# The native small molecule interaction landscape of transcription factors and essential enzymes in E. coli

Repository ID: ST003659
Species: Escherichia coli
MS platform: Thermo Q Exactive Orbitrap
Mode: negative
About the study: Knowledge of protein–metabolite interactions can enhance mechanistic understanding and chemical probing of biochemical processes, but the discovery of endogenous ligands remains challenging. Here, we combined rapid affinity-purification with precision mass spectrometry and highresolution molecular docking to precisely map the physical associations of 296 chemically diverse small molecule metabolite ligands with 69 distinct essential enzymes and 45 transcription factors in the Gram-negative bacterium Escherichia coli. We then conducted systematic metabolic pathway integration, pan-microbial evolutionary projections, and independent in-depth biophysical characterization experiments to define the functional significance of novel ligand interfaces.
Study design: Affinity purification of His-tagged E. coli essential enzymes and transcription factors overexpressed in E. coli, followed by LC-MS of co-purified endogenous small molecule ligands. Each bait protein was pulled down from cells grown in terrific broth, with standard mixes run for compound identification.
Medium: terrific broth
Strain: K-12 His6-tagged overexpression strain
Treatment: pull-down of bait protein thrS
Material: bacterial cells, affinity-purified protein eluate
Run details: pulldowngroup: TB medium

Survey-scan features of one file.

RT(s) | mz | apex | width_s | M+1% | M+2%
326 | 283.191 | 1.8e4 | 15 | - | -
326 | 150.063 | 1.5e4 | 10 | - | -
326 | 247.170 | 1.4e4 | 8 | - | -
327 | 177.055 | 2.1e4 | 245 | - | -
327 | 257.239 | 1.8e4 | 233 | - | -
327 | 221.118 | 1.8e4 | 24 | - | -
327 | 341.288 | 1.8e4 | 20 | - | -
327 | 262.852 | 1.6e4 | 24 | - | -
328 | 359.171 | 1.7e4 | 17 | - | -
329 | 285.207 | 2.3e4 | 6 | - | -
329 | 206.897 | 1.6e4 | 15 | - | -
331 | 244.874 | 5.7e4 | 57 | - | -
331 | 251.128 | 1.8e4 | 8 | - | -
331 | 188.100 | 1.5e4 | 10 | - | -
332 | 311.186 | 1.1e5 | 8 | - | -
332 | 179.074 | 1.0e5 | 6 | - | -
332 | 215.164 | 5.7e4 | 9 | - | -
332 | 174.949 | 1.6e4 | 19 | - | -
333 | 154.964 | 1.5e4 | 17 | - | -
333 | 201.039 | 1.5e4 | 6 | - | -
333 | 121.069 | 1.4e4 | 19 | - | -
334 | 277.180 | 2.7e4 | 317 | - | -
334 | 270.215 | 1.4e4 | 10 | - | -
336 | 161.063 | 2.9e4 | 68 | - | -
336 | 165.091 | 1.8e4 | 39 | - | -
336 | 202.108 | 1.5e4 | 17 | - | -
337 | 122.966 | 7.3e4 | 46 | - | -
337 | 456.803 | 2.0e4 | 31 | - | -
338 | 277.144 | 7.5e4 | 6 | - | -
338 | 160.083 | 3.4e4 | 20 | - | -
338 | 150.008 | 2.5e4 | 101 | - | -
338 | 271.155 | 1.6e4 | 13 | - | -
340 | 284.867 | 5.1e4 | 48 | - | -
340 | 350.839 | 2.5e4 | 41 | - | -
340 | 147.080 | 2.4e4 | 27 | - | -
340 | 506.831 | 1.7e4 | 18 | - | -
341 | 440.860 | 3.1e4 | 28 | - | -
341 | 341.160 | 1.7e4 | 10 | - | -
341 | 221.066 | 1.6e4 | 8 | - | -
342 | 400.867 | 5.8e4 | 29 | - | -
342 | 299.186 | 3.0e4 | 41 | - | -
342 | 161.081 | 2.9e4 | 24 | - | -
342 | 166.956 | 2.7e4 | 41 | - | -
342 | 390.831 | 2.5e4 | 39 | - | -
342 | 256.926 | 2.3e4 | 34 | - | -
342 | 327.254 | 2.1e4 | 11 | - | -
342 | 387.202 | 2.0e4 | 28 | - | -
342 | 145.068 | 1.6e4 | 38 | - | -
342 | 187.115 | 1.6e4 | 9 | - | -
342 | 251.128 | 1.5e4 | 8 | - | -
342 | 190.980 | 1.5e4 | 31 | - | -
342 | 107.049 | 1.4e4 | 17 | - | -
343 | 294.903 | 4.5e4 | 31 | - | -
343 | 311.150 | 1.6e4 | 10 | - | -
343 | 281.139 | 1.6e4 | 10 | - | -
345 | 244.985 | 1.3e5 | 15 | - | -
345 | 180.988 | 8.7e4 | 19 | - | -
345 | 188.938 | 7.2e4 | 42 | - | -
345 | 296.919 | 2.1e4 | 20 | - | -
345 | 197.902 | 1.8e4 | 25 | - | -
345 | 389.181 | 1.7e4 | 20 | - | -
346 | 327.145 | 1.9e4 | 27 | - | -
346 | 150.956 | 1.9e4 | 25 | - | -
346 | 287.150 | 1.5e4 | 19 | - | -
346 | 125.034 | 1.5e4 | 23 | - | -
347 | 334.896 | 8.0e4 | 33 | - | -
347 | 184.967 | 4.5e4 | 41 | - | -
347 | 190.954 | 3.5e4 | 41 | - | -
347 | 341.288 | 1.7e4 | 15 | - | -
347 | 206.949 | 1.7e4 | 27 | - | -
347 | 134.046 | 1.4e4 | 11 | - | -
348 | 140.977 | 2.6e4 | 34 | - | -
348 | 150.063 | 1.6e4 | 8 | - | -
350 | 293.124 | 1.8e4 | 15 | - | -
350 | 257.066 | 1.7e4 | 19 | - | -
350 | 359.171 | 1.7e4 | 8 | - | -
350 | 130.991 | 1.6e4 | 13 | - | -
351 | 144.974 | 2.1e4 | 29 | - | -
351 | 317.124 | 1.6e4 | 17 | - | -
351 | 269.077 | 1.6e4 | 29 | - | -
351 | 228.160 | 1.5e4 | 15 | - | -
352 | 165.003 | 2.4e4 | 200 | - | -
352 | 163.079 | 2.4e4 | 65 | - | -
352 | 275.150 | 1.7e4 | 58 | - | -
352 | 225.185 | 1.6e4 | 46 | - | -
352 | 211.060 | 1.6e4 | 13 | - | -
354 | 302.984 | 2.0e4 | 46 | - | -
354 | 341.196 | 1.9e4 | 11 | - | -
354 | 230.945 | 1.9e4 | 24 | - | -
354 | 176.894 | 1.7e4 | 6 | - | -
354 | 175.086 | 1.7e4 | 13 | - | -
354 | 210.113 | 1.6e4 | 17 | - | -
354 | 224.915 | 1.5e4 | 32 | - | -
355 | 269.175 | 1.6e4 | 41 | - | -
355 | 196.024 | 1.5e4 | 8 | - | -
356 | 242.103 | 1.5e4 | 9 | - | -
357 | 237.113 | 3.1e4 | 29 | - | -
357 | 181.035 | 2.8e4 | 36 | - | -
357 | 177.055 | 2.0e4 | 33 | - | -
357 | 180.998 | 1.6e4 | 9 | - | -
